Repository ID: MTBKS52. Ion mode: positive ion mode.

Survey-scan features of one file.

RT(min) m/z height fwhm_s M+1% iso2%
8.02 108.968 3.0e0 4 - -
8.03 112.960 2.1e1 5 - -
8.04 102.033 8.1e0 3 - -
8.04 125.963 6.1e0 3 - -
8.06 141.967 7.2e1 6 - -
8.06 186.965 5.8e1 4 - -
8.06 112.522 1.0e1 4 - -
8.08 111.982 2.3e1 3 - -
8.08 182.986 2.3e1 4 - -
8.08 465.252 7.1e0 3 - -
8.09 112.514 8.0e0 4 - -
8.10 113.023 8.1e0 3 - -
8.11 115.968 2.9e1 3 - -
8.12 111.523 1.4e1 3 - -
8.12 102.093 9.1e0 3 - -
8.13 155.005 2.0e1 4 - -
8.13 186.968 5.4e1 2 - -
8.13 114.971 1.6e1 4 - -
8.13 102.037 5.1e0 5 - -
8.14 110.021 4.1e1 13 - -
8.15 130.972 7.7e1 5 - -
8.15 184.989 2.2e1 4 - -
8.16 100.513 2.1e1 11 - -
8.17 258.895 1.8e1 5 - -
8.18 172.000 2.4e1 6 - -
8.18 137.984 1.3e1 4 - -
8.18 144.981 4.1e0 6 - -
8.20 165.983 8.1e0 4 - -
8.22 131.975 4.1e0 8 - -
8.23 143.043 3.0e0 4 - -
8.24 184.989 2.1e1 8 - -
8.24 114.079 1.3e1 5 - -
8.24 125.991 5.1e0 4 - -
8.24 149.026 4.1e0 7 - -
8.24 112.961 1.9e1 5 - -
8.25 128.955 7.6e1 10 - -
8.25 139.992 2.9e1 12 - -
8.25 145.959 8.1e0 3 - -
8.26 149.958 7.4e0 4 - -
8.28 112.021 5.3e1 6 - -
8.28 111.982 2.5e1 4 - -
8.28 102.033 1.1e1 5 - -
8.30 169.987 2.4e1 7 - -
8.30 228.204 3.0e1 4 - -
8.31 145.944 1.5e1 4 - -
8.31 258.891 1.5e1 3 - -
8.32 186.964 5.6e1 5 - -
8.32 126.965 1.4e1 3 - -
8.33 129.954 7.2e0 4 - -
8.35 130.971 7.8e1 19 - -
8.35 154.999 3.4e1 8 - -
8.35 139.999 1.5e1 3 - -
8.35 140.965 6.1e0 5 - -
8.35 159.969 1.5e1 6 - -
8.35 110.520 6.1e0 5 - -
8.36 102.515 5.2e0 5 - -
8.38 131.974 4.1e0 5 - -
8.39 110.023 3.4e1 4 - -
8.39 143.967 1.6e1 7 - -
8.39 114.971 1.3e1 5 - -
8.39 195.144 4.1e0 6 - -
8.40 142.966 1.4e1 6 - -
8.41 141.967 7.1e1 9 - -
8.41 169.982 2.5e1 7 - -
8.41 182.987 2.4e1 5 - -
8.41 228.199 8.3e0 4 - -
8.43 111.985 3.1e1 5 - -
8.43 172.001 2.0e1 6 - -
8.44 101.515 4.1e0 5 - -
8.48 112.967 1.7e1 5 - -
8.48 112.512 7.1e0 6 - -
8.49 115.969 3.1e1 9 - -
8.49 111.522 1.6e1 9 - -
8.49 102.085 6.1e0 5 - -
8.50 124.956 3.3e0 5 - -
8.51 128.956 9.0e1 32 - -
8.52 110.018 2.5e1 3 - -
8.52 141.008 9.3e0 6 - -
8.52 100.508 2.1e1 6 - -
8.52 145.931 1.9e1 6 - -
8.57 115.962 1.6e1 9 - -
8.57 176.990 8.1e0 5 - -
8.57 112.522 7.1e0 3 - -
8.58 131.976 4.1e0 5 - -
8.60 139.988 3.0e1 4 - -
8.62 112.019 5.6e1 9 - -
8.62 313.283 2.8e1 5 - -
8.62 275.901 6.1e0 6 - -
8.63 1463.724 7.1e0 4 - -
8.64 130.971 6.9e1 11 - -
8.64 141.006 1.1e1 6 - -
8.64 124.954 4.1e0 4 - -
8.65 113.016 1.2e1 3 - -
8.66 139.990 3.1e1 10 - -
8.67 182.983 2.4e1 4 - -
8.68 467.282 2.6e1 8 - -
8.68 169.988 1.9e1 4 - -
8.68 112.965 1.8e1 5 - -
8.69 111.984 2.8e1 6 - -
8.70 112.017 4.8e1 5 - -
8.70 172.975 8.9e0 10 - -
8.72 149.950 8.9e0 5 - -
8.73 143.973 2.3e1 8 - -
8.73 338.274 6.1e0 5 - -
8.77 186.967 5.4e1 7 - -
8.79 159.969 1.6e1 5 - -
8.79 110.527 5.1e0 5 - -
8.80 172.001 2.4e1 5 - -
8.80 111.524 1.9e1 5 - -
8.80 417.245 1.5e1 6 - -
8.82 126.957 7.2e0 5 - -
8.84 112.514 1.1e1 5 - -
8.86 130.971 7.0e1 14 - -
8.87 184.988 2.0e1 7 - -
8.87 163.993 7.1e0 5 - -
8.88 143.959 1.7e1 5 - -
8.89 137.965 5.1e0 6 - -
8.89 148.984 3.0e0 4 - -
8.90 186.966 6.4e1 4 - -
8.90 117.967 1.3e1 5 - -
8.90 100.510 2.5e1 22 - -
8.90 393.285 3.0e0 5 - -
8.91 450.283 7.7e0 4 - -
8.92 139.993 3.0e1 4 - -
8.92 111.520 1.6e1 6 - -
8.92 153.980 7.1e0 4 - -
8.96 113.968 7.8e1 18 - -
8.96 449.266 2.9e1 3 - -
8.96 165.991 7.1e0 5 - -
8.98 143.963 1.5e1 6 - -
9.00 112.017 6.5e1 6 - -
9.01 114.073 9.1e0 4 - -
9.01 112.976 1.4e1 6 - -
9.02 112.960 1.5e1 5 - -
9.02 149.951 1.1e1 6 - -
9.03 111.523 1.4e1 8 - -
9.03 201.014 1.0e1 5 - -
9.03 102.097 6.8e0 4 - -
9.03 113.523 3.0e0 4 - -
9.04 141.965 6.2e1 7 - -
9.05 111.991 2.8e1 3 - -
9.05 184.985 2.2e1 4 - -
9.05 127.973 5.1e0 4 - -
9.06 241.893 2.1e1 6 - -
9.06 370.200 3.0e0 4 - -
9.06 128.956 7.3e1 2 - -
9.06 101.075 1.1e1 12 - -
9.07 105.075 6.5e1 5 - -
9.07 110.020 3.9e1 11 - -
9.07 795.339 2.2e1 4 - -
9.07 169.984 2.1e1 7 - -
9.07 420.254 2.0e1 4 - -
9.08 358.808 5.1e0 5 - -
9.10 419.229 5.8e1 4 - -
9.10 156.981 1.8e1 5 - -
9.10 485.263 1.2e1 3 - -
9.12 143.001 6.1e0 6 - -
9.12 130.970 6.4e1 10 - -
9.14 158.004 7.1e0 3 - -
9.14 127.974 5.1e0 4 - -
9.15 101.508 6.1e0 4 - -
9.16 338.301 7.1e0 3 - -
9.17 100.509 2.6e1 8 - -
9.17 474.255 1.4e1 5 - -
9.17 138.993 5.1e0 5 - -
9.17 125.965 5.1e0 3 - -
9.18 388.195 9.9e1 4 - -
9.18 128.957 7.4e1 7 - -
9.18 313.273 3.3e1 5 - -
9.18 171.144 3.0e0 6 - -
9.19 105.074 3.5e1 3 - -
9.19 165.987 8.1e0 4 - -
9.21 432.239 9.9e1 3 - -
9.22 467.286 5.6e1 9 - -
9.22 111.522 2.2e1 8 - -
9.23 159.968 1.7e1 8 - -
9.23 303.888 1.3e1 3 - -
9.23 140.961 8.0e0 3 - -
9.24 143.962 1.8e1 6 - -
9.24 258.902 1.4e1 5 - -
9.24 275.896 8.1e0 3 - -
9.24 102.026 6.1e0 5 - -
9.27 141.970 8.0e1 3 13 -
9.27 112.965 2.2e1 10 - -
9.27 288.286 9.1e0 5 - -
9.28 110.524 9.1e0 4 - -
9.30 140.954 7.1e0 3 - -
9.31 111.518 2.1e1 12 - -
9.31 113.018 1.1e1 7 - -
9.32 126.962 8.1e0 6 - -
9.33 337.285 1.9e1 4 - -
9.34 109.984 3.1e0 4 - -
9.36 141.966 7.5e1 11 - -
9.37 128.955 6.4e1 13 - -
9.38 102.036 6.5e0 4 - -
9.39 130.972 7.2e1 17 - -
9.39 115.963 2.5e1 4 - -
9.39 139.993 3.1e1 8 - -
9.41 141.959 5.1e1 5 - -
9.42 115.967 2.5e1 4 - -
9.43 111.983 2.8e1 8 - -
9.43 126.968 7.8e0 4 - -
9.44 186.964 6.0e1 11 - -
9.44 185.994 5.1e0 5 - -
9.45 467.290 7.0e1 6 - -
9.47 113.967 8.9e1 89 - -
9.47 467.280 6.7e1 21 - -
9.47 100.511 3.0e1 10 - -
9.48 128.959 6.1e1 4 - -
9.48 486.303 1.2e1 4 - -
9.50 139.992 3.2e1 8 - -
9.50 172.000 1.8e1 5 - -
9.50 149.037 9.1e0 8 - -
9.52 115.968 2.8e1 10 - -
9.53 112.018 7.7e1 36 - -
9.54 140.999 1.5e1 5 - -
9.55 182.983 1.9e1 7 - -
9.56 149.947 6.1e0 6 - -
9.56 159.964 2.0e1 5 - -
9.58 156.980 1.7e1 3 - -
9.60 111.980 3.3e1 7 - -
9.61 112.519 1.4e1 6 - -
9.61 169.980 1.9e1 8 - -
9.62 110.019 3.3e1 6 - -
9.62 114.075 1.1e1 6 - -
9.62 153.996 9.1e0 2 - -
9.62 117.975 7.1e0 3 - -
9.62 102.095 5.1e0 4 - -
9.63 417.243 1.2e1 7 - -
9.63 100.017 6.3e0 4 - -
9.64 130.972 6.2e1 5 - -
9.64 145.931 1.5e1 3 - -
9.64 127.974 8.4e0 6 - -
9.64 153.015 5.1e0 6 - -
9.65 111.521 2.2e1 3 - -
9.67 139.995 3.1e1 3 - -
9.67 115.971 2.3e1 3 - -
9.67 467.285 6.3e1 8 - -
9.67 110.023 3.7e1 6 - -
9.67 140.994 1.6e1 5 - -
9.68 156.975 1.3e1 4 - -
9.68 110.519 7.1e0 8 - -
9.69 258.891 1.5e1 4 - -
9.69 339.291 1.1e1 5 - -
9.69 100.020 6.9e0 2 - -
9.70 124.961 5.1e0 3 - -
9.71 201.017 6.1e0 3 - -
9.72 117.959 1.3e1 4 - -
9.72 130.967 5.7e1 5 - -
9.72 141.961 5.5e1 5 - -
9.73 111.537 9.1e0 4 - -
9.73 127.966 5.9e0 4 - -
9.74 208.952 5.1e0 3 - -
9.75 241.897 1.9e1 4 - -
9.75 112.965 1.3e1 3 - -
9.76 101.072 1.3e1 5 - -
9.76 114.975 1.2e1 4 - -
9.78 129.953 6.1e0 3 - -
9.78 149.027 4.1e0 3 - -
9.80 128.955 6.0e1 13 - -
9.82 183.085 1.7e1 5 - -
9.83 111.520 2.7e1 6 - -
9.83 102.032 6.9e0 6 - -
9.83 158.002 5.2e0 7 - -
9.84 100.510 3.2e1 23 - -
9.85 112.523 1.5e1 5 - -
9.86 101.515 6.1e0 7 - -
9.89 117.963 1.5e1 9 - -
9.90 172.996 7.3e0 2 - -
9.91 112.518 1.2e1 7 - -
9.92 128.956 6.8e1 13 - -
9.94 156.981 1.4e1 3 - -
9.94 413.248 5.1e0 4 - -
9.94 130.971 5.7e1 19 - -
9.95 114.074 1.0e1 6 - -
9.95 114.973 9.1e0 6 - -
9.96 139.991 3.4e1 5 - -
9.96 432.256 5.1e0 5 - -
9.97 115.967 2.6e1 4 - -
9.97 117.970 1.0e1 4 - -
9.98 182.985 2.3e1 7 - -
9.99 140.997 1.3e1 3 - -
10.00 213.885 7.1e0 4 - -
10.00 100.511 3.6e1 6 - -
10.00 154.997 2.7e1 8 - -
10.01 143.002 1.1e1 2 - -
10.02 460.273 2.7e1 6 - -
10.02 144.985 6.1e0 4 - -
10.02 101.507 6.1e0 4 - -
10.03 114.080 1.2e1 2 - -
10.03 236.943 1.0e1 4 - -
10.04 112.519 1.3e1 11 - -
10.04 149.957 7.3e0 5 - -
10.04 117.965 7.1e0 3 - -
10.05 159.969 1.5e1 5 - -
10.05 157.002 9.1e0 5 - -
10.06 111.978 1.8e1 5 - -
10.06 100.014 8.1e0 4 - -
10.07 111.986 2.6e1 11 - -
10.07 101.072 1.1e1 6 - -
10.08 100.509 3.0e1 4 - -
10.08 112.523 1.2e1 6 - -
10.08 142.993 9.1e0 4 - -
10.09 186.959 5.8e1 7 - -
10.09 110.018 3.8e1 13 - -
10.10 112.017 8.8e1 57 - -
10.10 137.991 1.0e1 8 - -
10.10 507.245 6.7e0 3 - -
10.11 110.013 2.7e1 4 - -
10.11 126.965 1.1e1 8 - -
10.13 115.969 2.6e1 5 - -
10.14 102.035 4.1e0 5 - -
10.17 128.954 5.5e1 5 - -
10.18 139.990 3.6e1 11 - -
10.18 100.513 2.7e1 5 - -
10.18 114.073 7.7e0 5 - -
10.18 137.971 7.1e0 4 - -
10.19 141.966 6.6e1 10 - -
10.19 144.989 1.0e1 6 - -
10.20 337.245 9.4e1 12 - -
10.20 437.200 1.6e1 3 - -
10.21 111.523 2.4e1 5 - -
10.21 141.001 1.4e1 8 - -
10.21 460.271 1.2e1 5 - -
10.21 119.091 3.4e0 4 - -
10.22 121.092 5.1e0 3 - -
10.22 381.270 3.3e1 6 - -
10.22 733.284 1.8e1 3 - -
10.22 113.010 9.1e0 2 - -
10.23 701.360 5.6e1 4 - -
10.24 135.123 2.3e1 5 - -
10.25 335.267 9.0e1 10 - -
10.25 355.277 1.8e1 4 - -
10.25 199.996 9.8e0 6 - -
10.25 703.129 5.1e0 5 - -
10.26 498.323 5.2e1 8 - -
10.26 366.153 4.5e1 12 - -
10.26 143.959 2.3e1 4 - -
10.27 139.036 9.4e0 4 - -
10.27 574.223 7.1e0 5 - -
10.27 182.990 2.8e1 4 - -
10.27 102.088 4.1e0 4 - -
10.28 261.230 7.8e1 11 - -
10.28 660.373 5.2e1 5 - -
10.29 114.071 1.3e1 8 - -
10.30 677.377 4.9e1 4 - -
10.30 169.987 1.9e1 9 - -
10.30 832.193 5.1e0 6 - -
10.31 186.966 5.5e1 6 - -
10.31 382.263 1.8e1 3 - -
10.31 112.964 1.4e1 7 - -
10.31 112.525 1.3e1 5 - -
10.31 109.099 6.1e0 3 - -
10.32 169.982 1.8e1 6 - -
10.33 100.508 3.1e1 11 - -
10.33 336.273 2.1e1 5 - -
10.33 117.965 1.6e1 4 - -
10.33 381.271 6.8e1 4 - -
10.34 111.523 2.6e1 3 - -
10.35 128.956 5.8e1 21 - -
10.35 570.259 7.1e0 5 - -
10.35 153.119 4.1e0 5 - -
10.36 779.298 1.7e1 4 - -
10.36 117.935 7.1e0 5 - -
10.37 337.246 5.7e1 4 - -
10.38 241.892 2.4e1 4 - -
10.38 184.994 2.2e1 6 - -
10.38 705.863 1.7e1 6 - -
10.38 366.643 1.6e1 4 - -
10.38 366.377 1.1e1 4 - -
10.38 540.321 1.0e1 4 - -
10.38 731.284 6.0e1 3 - -
10.38 367.644 2.4e1 5 - -
10.38 661.390 1.4e1 3 - -
10.38 151.117 5.1e0 6 - -
10.39 158.964 8.7e1 6 - -
10.39 130.969 5.0e1 12 - -
10.39 138.993 9.0e0 4 - -
10.39 144.988 8.7e0 4 - -
10.40 141.968 7.3e1 10 - -
10.40 100.512 2.7e1 4 - -
10.40 143.968 2.7e1 6 - -
10.40 112.517 1.3e1 7 - -
10.40 780.290 5.1e0 6 - -
10.41 367.154 7.7e1 7 - -
10.41 733.795 2.5e0 3 - -
10.42 425.265 9.1e0 3 - -
10.42 147.950 8.1e0 5 - -
10.43 707.369 9.1e0 4 - -
10.43 187.960 6.1e0 6 - -
10.44 113.012 2.4e1 4 - -
10.45 181.129 2.1e1 3 - -
10.45 171.998 1.9e1 7 - -
10.45 703.341 1.4e1 4 - -
10.45 668.361 8.1e0 5 - -
10.45 433.258 5.1e0 4 - -
10.46 261.229 9.1e1 6 - -
10.46 112.955 9.4e0 6 - -
10.46 102.087 8.1e0 5 - -
10.47 659.380 9.5e1 6 - -
